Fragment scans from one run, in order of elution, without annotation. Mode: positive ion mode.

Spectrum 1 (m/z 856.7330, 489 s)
838.7059,41; 820.6604,1000; 820.5253,32; 796.5527,62; 780.6710,98; 780.5699,267; 762.5981,31; 184.0725,51

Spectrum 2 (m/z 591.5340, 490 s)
591.5338,1000; 589.6673,10; 573.5815,34; 565.5189,82; 565.0846,13; 561.5815,9; 533.3475,14; 371.0547,202; 353.0405,7; 329.0072,29; 310.9973,10; 283.2820,10; 282.2795,11; 268.9499,7; 265.2722,76; 264.2691,83; 253.2701,8; 252.2703,7; 195.0357,37

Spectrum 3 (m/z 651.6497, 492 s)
651.6513,357; 648.6292,1000; 630.6170,364; 618.6177,88; 593.5948,41; 590.5906,32; 282.2784,62; 264.2690,442; 252.2680,87; 59.0636,40

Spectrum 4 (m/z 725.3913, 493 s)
725.3956,182; 666.6396,533; 666.5687,716; 651.6495,206; 649.5660,62; 648.6282,1000; 631.5600,155; 630.6179,215; 618.6277,96; 561.4843,166; 547.4721,110; 421.3307,63; 407.3178,110; 395.3168,99; 381.3000,58; 379.2862,57; 369.3033,173; 364.2941,56; 342.3101,57; 311.2948,95; 282.2781,48; 264.2694,265

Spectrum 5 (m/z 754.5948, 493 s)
754.5933,1000; 725.6071,74; 725.5225,209; 725.3946,453; 666.6426,714; 666.5936,259; 666.5637,591; 651.6511,213; 649.5618,166; 648.6274,988; 631.5571,97; 630.6158,358; 618.6108,75; 575.5001,88; 561.4849,146; 547.4750,100; 457.3323,95; 407.3177,329; 395.3158,104; 369.3007,135; 311.2969,100; 264.2678,160

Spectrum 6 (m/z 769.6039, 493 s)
769.6100,486; 754.5975,1000; 754.5370,205; 737.5671,174; 725.5566,125; 725.3922,259; 666.6392,396; 666.5734,553; 651.6495,152; 649.5666,118; 648.6292,784; 630.6155,187; 628.5380,479; 589.5160,87; 561.4730,84; 435.3470,79; 407.3196,200; 395.3209,83; 369.2983,82; 342.3096,99; 341.3022,83; 59.0629,80

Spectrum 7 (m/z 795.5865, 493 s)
779.5967,1000; 769.5884,85; 769.5543,92; 754.5958,104; 725.5211,31; 666.6430,36; 648.6357,54; 628.5363,117; 183.0645,79

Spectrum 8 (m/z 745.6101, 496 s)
745.6025,1000; 709.5370,984; 704.5799,617; 687.5546,99; 604.5409,229; 599.5019,273; 409.3345,74; 407.3181,136; 405.3012,37; 184.0740,49; 59.0644,121

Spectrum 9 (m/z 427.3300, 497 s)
427.3269,94; 406.3290,122; 383.1698,45; 376.4011,147; 344.9843,56; 342.9215,84; 264.2680,898; 250.9900,120; 240.0322,94; 232.9985,46; 232.9892,250; 222.0165,125; 217.0218,90; 217.0120,112; 203.1279,108; 198.9652,32; 184.0733,134; 180.9797,41; 180.9557,597; 162.9460,1000; 146.8724,163; 136.9271,71

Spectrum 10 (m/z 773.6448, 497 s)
773.6459,289; 632.6287,135; 628.5479,712; 614.6223,53; 551.5023,262; 523.4709,557; 383.3161,333; 355.2843,1000; 239.2364,54

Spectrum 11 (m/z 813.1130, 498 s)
794.6871,1000; 650.6436,67; 632.6333,448; 614.6224,132; 264.2688,233

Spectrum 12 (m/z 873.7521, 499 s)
873.7569,370; 841.7158,696; 815.6998,1000; 184.0729,260

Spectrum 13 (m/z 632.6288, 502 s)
632.6303,368; 619.5264,1000; 579.5341,491; 265.2712,34; 264.2678,76

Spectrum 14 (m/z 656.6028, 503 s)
650.6386,139; 639.5538,36; 632.6265,1000; 619.5282,495; 614.6208,63; 579.5305,403; 551.4947,922; 550.4894,292; 549.4875,72; 411.3402,95; 410.3318,79; 385.3215,317; 384.3197,372; 383.3079,730; 382.3039,741; 381.2995,303; 357.2918,87; 356.2872,142; 355.2814,116; 266.2774,49; 265.2721,119; 264.2678,197

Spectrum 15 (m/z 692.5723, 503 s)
675.5794,175; 668.6511,497; 668.5810,101; 656.5739,1000; 650.6456,451; 632.6266,229; 619.5332,86; 579.5271,129; 577.5282,116; 573.4863,100; 551.4908,349; 550.4871,83; 419.3151,115; 407.3139,57; 397.3306,102; 395.3178,108; 385.3226,123; 384.3204,147; 383.3090,256; 382.3047,214; 381.2976,63; 341.3037,73

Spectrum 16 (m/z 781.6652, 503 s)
771.6113,1000; 771.5271,52; 733.6198,34; 733.5436,271; 722.4785,54; 692.5857,208; 668.6475,65; 668.6022,36; 656.5696,99; 650.6415,62; 598.4860,44; 587.5071,41; 573.4878,45; 551.4985,51; 419.3203,42; 184.0733,60

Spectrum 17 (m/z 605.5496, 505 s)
605.5560,1000; 603.6914,7; 603.6369,7; 587.5956,49; 581.5465,46; 575.5923,13; 563.5393,142; 411.0466,16; 339.2899,6; 313.2745,55; 283.2821,17; 282.2790,21; 267.2692,5; 265.2723,131; 264.2689,150; 253.2709,10; 252.2685,13; 247.2417,5; 217.0176,10

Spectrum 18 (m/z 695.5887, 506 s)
690.5978,196; 690.5531,56; 680.6671,58; 680.5833,804; 677.6656,51; 673.5712,129; 663.5457,53; 655.5767,69; 603.5401,100; 580.5433,160; 575.5006,1000; 547.4771,144; 523.4706,41; 435.3512,60; 409.3307,430; 407.3131,254; 389.3076,48; 383.3177,146; 381.2982,513; 341.3028,112; 315.2706,60; 59.0634,48

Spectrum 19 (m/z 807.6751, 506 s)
754.6020,182; 754.5369,70; 706.6840,1000; 706.5856,105; 648.6362,34; 630.6183,47; 409.3332,67; 184.0739,108

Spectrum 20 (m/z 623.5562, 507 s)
605.6055,828; 605.5477,31; 604.6011,1000; 587.5924,83; 586.5891,100; 282.2794,100; 265.2714,174; 264.2684,743; 252.2676,70

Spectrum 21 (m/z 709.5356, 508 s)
709.5353,164; 704.5773,483; 704.5226,44; 687.5452,33; 685.5372,1000; 599.5048,50; 597.4908,40; 575.5105,32; 431.3181,49; 383.3142,213

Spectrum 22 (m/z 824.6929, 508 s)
721.6080,1000; 721.5004,46; 709.6147,37; 709.5404,43; 704.5814,44; 685.5356,103

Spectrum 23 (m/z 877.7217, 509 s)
877.7248,116; 851.6977,1000; 792.6228,286; 668.6311,151

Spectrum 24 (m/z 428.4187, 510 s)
411.3993,147; 411.3038,37; 411.0474,117; 217.0170,1000; 149.1284,31

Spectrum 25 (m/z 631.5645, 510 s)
629.6303,37; 613.6107,441; 601.6113,79; 428.4250,207; 411.3981,140; 411.3492,49; 411.0457,137; 287.2349,40; 283.2827,86; 282.2793,175; 281.2670,40; 280.2632,54; 265.2707,820; 264.2687,1000; 263.2555,271; 262.2529,361; 253.2681,65; 252.2697,97; 251.2539,46; 250.2565,36; 217.0171,685; 149.1331,34

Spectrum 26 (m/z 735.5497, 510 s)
735.5569,813; 730.5964,1000; 713.5692,81; 671.6119,212; 671.5600,112; 631.5642,61; 625.5190,154; 457.3312,128; 431.3153,54; 409.3300,259; 383.3153,107; 339.2913,34; 313.2527,36; 184.0722,53

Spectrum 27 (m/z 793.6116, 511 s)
793.6119,1000; 761.5874,16; 743.5757,11; 735.5560,307; 730.5948,186; 729.5583,37; 713.5739,13; 711.5493,29; 671.6100,31; 671.5634,17; 652.5366,31; 625.5148,27; 457.3285,16; 409.3307,22; 383.3150,12; 355.1914,13; 263.1262,13; 237.1117,16; 235.0957,12; 197.0791,70; 184.0719,12

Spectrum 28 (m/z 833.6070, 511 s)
833.6045,590; 829.7153,1000; 184.0725,297

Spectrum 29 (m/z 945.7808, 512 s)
945.7809,460; 869.6780,1000; 852.6998,257; 852.6399,59; 833.6043,70; 829.7105,45; 793.6105,253; 729.5536,33; 711.6328,85

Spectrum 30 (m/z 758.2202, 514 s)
758.2209,1000; 747.6235,287; 503.1067,111; 429.0880,72; 415.0352,46; 359.0282,33; 355.0688,43; 341.0167,34; 299.0604,72; 281.0499,76; 239.0945,10; 221.0838,18; 184.0720,42; 147.0643,9

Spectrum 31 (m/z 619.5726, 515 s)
619.5651,232; 601.6157,56; 601.5181,1000; 601.4264,39; 265.2722,86; 264.2684,96

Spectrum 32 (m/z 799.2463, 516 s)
799.2488,118; 781.0883,52; 756.6124,1000; 744.5757,211; 739.5823,53; 711.5530,205; 651.5404,53; 623.5007,41; 605.0741,266; 603.5287,103; 587.0535,139; 551.4950,31; 437.3606,53; 435.3450,74; 411.0460,796; 409.3247,39; 383.3173,39; 217.0168,565; 184.0728,36

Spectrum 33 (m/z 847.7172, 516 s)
847.7079,1000; 799.2574,69; 799.1099,71; 798.5993,18; 789.6145,21; 781.0806,57; 756.6106,251; 756.5357,61; 744.5957,26; 711.5406,58; 662.6193,29; 605.0743,186; 603.5334,35; 587.0542,139; 576.5054,36; 574.4962,22; 435.3489,18; 429.0460,31; 411.0460,481; 217.0172,338; 184.0726,43; 59.0621,26

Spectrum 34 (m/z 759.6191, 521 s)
732.6108,1000; 715.5877,103; 694.6843,37; 694.5995,48; 627.5336,187; 599.5038,70; 437.3648,42; 435.3442,93; 433.3300,111; 409.3322,124; 407.3144,54; 185.0751,87; 184.0725,611

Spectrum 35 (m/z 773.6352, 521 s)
773.6375,547; 759.5728,1000; 732.6134,48; 184.0729,116; 59.0626,40

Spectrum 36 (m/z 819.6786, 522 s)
819.6807,1000; 773.6332,679; 773.5801,431; 761.5894,83; 759.6403,22; 759.5720,617; 732.6390,24; 661.5364,26; 658.6060,20; 576.5057,20; 547.4854,24; 547.4662,27; 185.0744,38; 184.0725,168

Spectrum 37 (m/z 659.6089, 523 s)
659.6053,1000; 636.6255,147; 618.6180,964; 600.6058,88; 554.5150,106; 553.5105,43; 386.3234,90; 385.3213,134; 384.3199,103; 383.3152,31; 282.2782,42; 264.2681,318

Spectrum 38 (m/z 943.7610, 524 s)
943.7691,1000; 735.5912,334; 662.5406,462; 659.6047,16; 644.6308,26; 184.0732,33; 59.0635,25

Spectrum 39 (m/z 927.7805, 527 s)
756.6093,1000; 739.5844,44; 651.5300,84; 455.3155,93; 411.3457,291

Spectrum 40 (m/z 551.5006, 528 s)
551.5017,1000; 547.5169,30; 547.4712,418; 547.3239,16; 445.0168,30; 383.3156,214; 239.2371,22

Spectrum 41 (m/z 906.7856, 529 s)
871.7389,143; 853.7190,34; 727.5626,1000; 709.5521,71; 695.5366,32; 615.4965,131; 589.4790,86; 577.5179,111; 197.0806,154

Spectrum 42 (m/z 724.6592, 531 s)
708.6924,93; 708.6121,415; 603.5342,665; 575.5016,469; 437.3596,73; 435.3456,319; 411.3457,267; 409.3310,1000; 265.2537,64; 59.0635,101

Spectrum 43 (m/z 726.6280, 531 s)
724.6274,1000; 724.5689,58; 724.5204,53; 708.6997,146; 708.6649,48; 708.6100,466; 603.5354,829; 575.5007,694; 547.4839,61; 437.3608,61; 435.3517,314; 411.3665,52; 411.3450,188; 409.3293,984; 381.2968,40; 265.2523,38; 264.2680,32; 59.0629,30

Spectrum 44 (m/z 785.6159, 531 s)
732.6127,1000; 724.6270,69; 715.5823,53; 708.6147,40; 627.5328,80; 603.5303,41; 431.3161,79; 411.3466,393; 409.3328,50; 287.2363,57; 269.2263,33; 184.0720,129; 59.0631,72

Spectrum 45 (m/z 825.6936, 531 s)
785.6038,1000; 732.6092,616; 724.6368,31; 715.5920,32; 627.5414,56; 431.3151,42; 411.3472,163; 287.2359,38; 184.0722,136

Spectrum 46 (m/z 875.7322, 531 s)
875.7353,1000; 825.6730,590; 825.5682,42; 825.5209,19; 785.6122,401; 785.5782,198; 732.6128,435; 732.5536,59; 724.6303,34; 715.5804,34; 708.6216,21; 627.5345,50; 623.4939,22; 602.5175,46; 576.5111,65; 575.4946,28; 569.4621,18; 549.4752,19; 411.3448,69; 184.0726,60; 59.0640,41

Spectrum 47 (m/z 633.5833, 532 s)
631.6337,55; 623.5029,210; 615.6276,422; 603.6254,108; 599.5037,285; 369.3912,36; 283.2821,117; 282.2793,165; 265.2722,759; 264.2687,1000; 253.2720,65; 252.2685,104

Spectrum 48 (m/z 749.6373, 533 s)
749.6360,1000; 744.5905,60; 744.5482,22; 727.5673,14; 633.6343,103; 633.5801,22; 632.6315,16; 615.6279,9; 609.1907,14; 603.5371,37; 599.5010,191; 591.1731,9; 577.5223,20; 471.3428,10; 432.3510,9; 290.9330,19; 272.9218,8; 265.2698,8; 264.2686,15; 197.0803,10; 184.0728,8; 59.0633,123

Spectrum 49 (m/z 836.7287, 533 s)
836.7283,214; 801.7002,44; 749.6373,1000; 749.5495,133; 744.6034,35; 633.6330,33; 599.5054,76; 563.4616,39; 549.4876,55; 184.0723,50

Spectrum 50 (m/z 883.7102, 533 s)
883.6996,1000; 862.7421,410; 845.7059,25; 836.7287,86; 836.6167,128; 836.5480,20; 827.7112,250; 801.7054,28; 749.6434,219; 749.5589,29; 627.4638,37; 606.4849,48; 605.4706,22; 599.5027,38; 591.4948,49; 575.5012,119; 573.4870,229; 571.4705,72; 563.4707,25; 549.4852,73; 547.4714,85; 545.4538,52

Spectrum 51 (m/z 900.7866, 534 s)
883.7704,97; 883.7023,1000; 883.5826,33; 865.7327,78; 862.7542,75; 827.7104,90; 749.6315,37; 627.4609,85; 603.5359,206; 603.4601,35; 601.5172,269; 599.5032,56; 575.5025,56; 573.4841,58

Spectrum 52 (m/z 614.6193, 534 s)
614.6186,866; 579.5587,61; 264.2682,1000

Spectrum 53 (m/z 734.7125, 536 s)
732.3096,31; 717.6006,186; 713.5676,1000; 672.6202,130; 629.5488,388; 601.5174,981; 573.4863,95; 547.4689,36; 463.3784,90; 437.3617,893; 435.3457,884; 409.3302,150; 407.3141,261; 263.2352,57; 184.0727,58

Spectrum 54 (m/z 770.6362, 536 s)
770.6252,178; 734.6280,1000; 717.6050,76; 713.5660,73; 629.5468,251; 601.5176,629; 573.4872,48; 463.3766,49; 437.3612,514; 435.3460,484; 425.3598,48; 409.3285,61; 407.3159,130; 263.2361,35; 184.0735,42

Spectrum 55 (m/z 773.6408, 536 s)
773.6322,143; 770.6209,411; 770.5417,112; 770.4875,37; 770.4415,80; 734.6266,1000; 717.6018,82; 713.5612,38; 629.5493,360; 603.5265,46; 601.5162,585; 573.4866,45; 471.3583,33; 465.3941,37; 463.3825,73; 437.3611,341; 435.3449,506; 425.3594,167; 409.3308,57; 407.3162,125; 184.0696,60

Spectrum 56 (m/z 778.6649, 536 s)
778.6570,483; 773.7249,66; 773.6465,378; 773.5905,338; 773.5160,89; 770.6270,432; 770.5540,69; 743.6222,176; 734.6234,1000; 734.5510,64; 717.6108,141; 629.5493,304; 603.5369,85; 601.5158,452; 575.5026,189; 549.4859,76; 473.3352,68; 437.3613,393; 435.3457,344; 425.3606,111; 407.3181,105; 184.0726,160

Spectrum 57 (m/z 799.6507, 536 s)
799.6569,912; 778.6505,1000; 778.5801,937; 773.6382,359; 773.5856,436; 770.6277,493; 770.5510,169; 761.6299,213; 743.6279,414; 734.6259,835; 637.5536,154; 629.5515,356; 601.5152,584; 577.5263,164; 575.5002,461; 551.5042,132; 549.4872,253; 491.3269,205; 437.3621,427; 435.3422,318; 425.3584,124; 184.0712,219

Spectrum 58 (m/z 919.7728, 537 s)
919.7610,482; 846.6927,1000; 799.6630,33; 788.6171,33; 184.0724,152

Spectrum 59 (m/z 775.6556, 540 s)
696.6128,1000; 625.5157,108; 591.5336,161; 577.5170,723; 563.5001,48; 423.3456,618; 409.3285,119; 397.3314,447; 395.3160,52; 59.0631,31

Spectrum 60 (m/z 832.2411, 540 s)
832.2409,730; 793.6116,1000; 775.6198,110; 761.5980,41; 729.5589,44; 696.6351,33; 696.6108,115; 652.5379,91; 577.5186,95; 423.3452,53; 397.3300,30; 355.0699,158; 197.0794,35

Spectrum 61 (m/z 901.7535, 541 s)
901.7578,1000; 893.7199,623; 875.7348,260; 872.7056,171; 613.4808,28; 602.5234,31; 601.5155,28; 59.0639,36

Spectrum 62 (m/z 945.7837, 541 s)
945.7804,524; 903.7647,1000; 901.7581,316; 893.7179,105; 875.7371,54; 868.7161,49; 604.5341,31; 576.5051,30

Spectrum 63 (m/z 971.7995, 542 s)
971.7997,1000; 945.7793,210; 903.7613,238; 901.7581,63; 893.7195,22; 875.7294,9; 59.0633,23

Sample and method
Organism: Rattus norvegicus
Preparation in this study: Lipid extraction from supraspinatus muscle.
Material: supraspinatus muscle
Time: 60 days after surgery
Health: rotator cuff tear
Setting: right shoulder
Title: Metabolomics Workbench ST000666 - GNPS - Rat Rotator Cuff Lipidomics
